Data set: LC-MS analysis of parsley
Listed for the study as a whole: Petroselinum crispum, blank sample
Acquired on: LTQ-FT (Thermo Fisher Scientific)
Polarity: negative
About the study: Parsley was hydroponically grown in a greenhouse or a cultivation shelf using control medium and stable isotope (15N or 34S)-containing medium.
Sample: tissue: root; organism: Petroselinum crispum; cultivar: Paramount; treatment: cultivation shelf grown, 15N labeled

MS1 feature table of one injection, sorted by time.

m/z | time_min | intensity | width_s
545.131 | 47.68 | 1.4e4 | 21
676.100 | 47.68 | 1.4e4 | 15
822.731 | 47.68 | 1.2e4 | 9
519.214 | 47.72 | 2.7e4 | 20
1020.247 | 47.72 | 2.4e4 | 14
1023.336 | 47.72 | 2.4e4 | 13
1359.368 | 47.72 | 1.7e4 | 9
1065.312 | 47.75 | 3.9e4 | 17
971.197 | 47.75 | 2.2e4 | 11
1256.796 | 47.75 | 1.9e4 | 19
1296.274 | 47.75 | 1.8e4 | 19
1107.617 | 47.75 | 1.6e4 | 14
1419.452 | 47.75 | 1.4e4 | 13
647.291 | 47.75 | 1.4e4 | 15
615.230 | 47.75 | 1.2e4 | 19
783.163 | 47.79 | 3.2e4 | 53
1104.307 | 47.79 | 3.1e4 | 21
1255.304 | 47.79 | 2.9e4 | 14
931.217 | 47.79 | 2.9e4 | 20
1001.174 | 47.79 | 2.6e4 | 12
1071.229 | 47.79 | 2.5e4 | 14
421.081 | 47.79 | 2.2e4 | 19
577.287 | 47.79 | 1.5e4 | 12
651.129 | 47.79 | 1.4e4 | 47
1294.253 | 47.79 | 1.4e4 | 16
516.977 | 47.84 | 3.0e4 | 36
780.184 | 47.84 | 2.2e4 | 47
1429.379 | 47.84 | 1.8e4 | 19
1327.243 | 47.84 | 1.6e4 | 29
163.838 | 47.84 | 1.2e4 | 21
649.040 | 47.84 | 1.1e4 | 36
614.182 | 47.88 | 5.3e4 | 23
1122.375 | 47.88 | 5.1e4 | 33
1125.887 | 47.88 | 4.5e4 | 30
552.763 | 47.88 | 3.6e4 | 28
481.781 | 47.88 | 2.9e4 | 38
712.137 | 47.88 | 2.7e4 | 27
1049.235 | 47.88 | 2.5e4 | 13
539.607 | 47.88 | 2.4e4 | 13
359.735 | 47.88 | 2.3e4 | 17
840.153 | 47.88 | 2.1e4 | 17
957.137 | 47.88 | 2.1e4 | 38
685.117 | 47.88 | 2.0e4 | 44
394.833 | 47.88 | 1.9e4 | 33
649.175 | 47.88 | 1.9e4 | 43
649.076 | 47.88 | 1.7e4 | 36
975.255 | 47.88 | 1.6e4 | 29
605.166 | 47.88 | 1.5e4 | 23
649.061 | 47.88 | 1.4e4 | 34
649.202 | 47.88 | 1.2e4 | 40
1124.128 | 47.92 | 6.6e4 | 31
673.227 | 47.92 | 6.4e4 | 38
560.326 | 47.92 | 5.9e4 | 35
615.796 | 47.92 | 4.4e4 | 36
518.840 | 47.92 | 3.7e4 | 36
520.466 | 47.92 | 3.7e4 | 40
671.969 | 47.92 | 3.6e4 | 31
517.969 | 47.92 | 3.2e4 | 40
561.638 | 47.92 | 2.6e4 | 33
368.501 | 47.92 | 2.6e4 | 21
480.708 | 47.92 | 2.6e4 | 31
520.216 | 47.92 | 2.4e4 | 38
518.342 | 47.92 | 2.3e4 | 40
1129.422 | 47.92 | 2.2e4 | 28
565.610 | 47.92 | 2.1e4 | 33
963.545 | 47.92 | 1.9e4 | 17
844.094 | 47.92 | 1.8e4 | 31
747.096 | 47.96 | 6.6e4 | 36
563.838 | 47.96 | 6.6e4 | 35
519.215 | 47.96 | 5.3e4 | 29
520.717 | 47.96 | 4.8e4 | 40
1301.241 | 47.96 | 4.5e4 | 31
841.135 | 47.96 | 4.3e4 | 38
966.132 | 47.96 | 4.1e4 | 35
560.762 | 47.96 | 3.9e4 | 38
614.160 | 47.96 | 3.8e4 | 13
847.075 | 47.96 | 3.8e4 | 33
690.926 | 47.96 | 3.6e4 | 11
517.348 | 47.96 | 3.6e4 | 38
518.965 | 47.96 | 3.1e4 | 33
480.815 | 47.96 | 2.7e4 | 31
552.745 | 47.96 | 2.6e4 | 11
750.994 | 47.96 | 2.5e4 | 43
960.972 | 47.96 | 2.4e4 | 33
480.174 | 47.96 | 2.3e4 | 36
559.890 | 47.96 | 2.0e4 | 33
670.717 | 47.96 | 1.9e4 | 40
958.412 | 47.96 | 1.8e4 | 22
616.852 | 47.96 | 1.7e4 | 26
649.189 | 47.96 | 1.6e4 | 34
127.330 | 47.96 | 1.6e4 | 9
649.261 | 47.96 | 1.2e4 | 18
748.650 | 47.99 | 6.9e4 | 31
974.179 | 47.99 | 6.9e4 | 21
1299.961 | 47.99 | 6.3e4 | 23
562.076 | 47.99 | 4.1e4 | 40
846.079 | 47.99 | 4.0e4 | 36
1381.864 | 47.99 | 3.5e4 | 41
1343.904 | 47.99 | 3.5e4 | 36
789.656 | 47.99 | 3.2e4 | 38
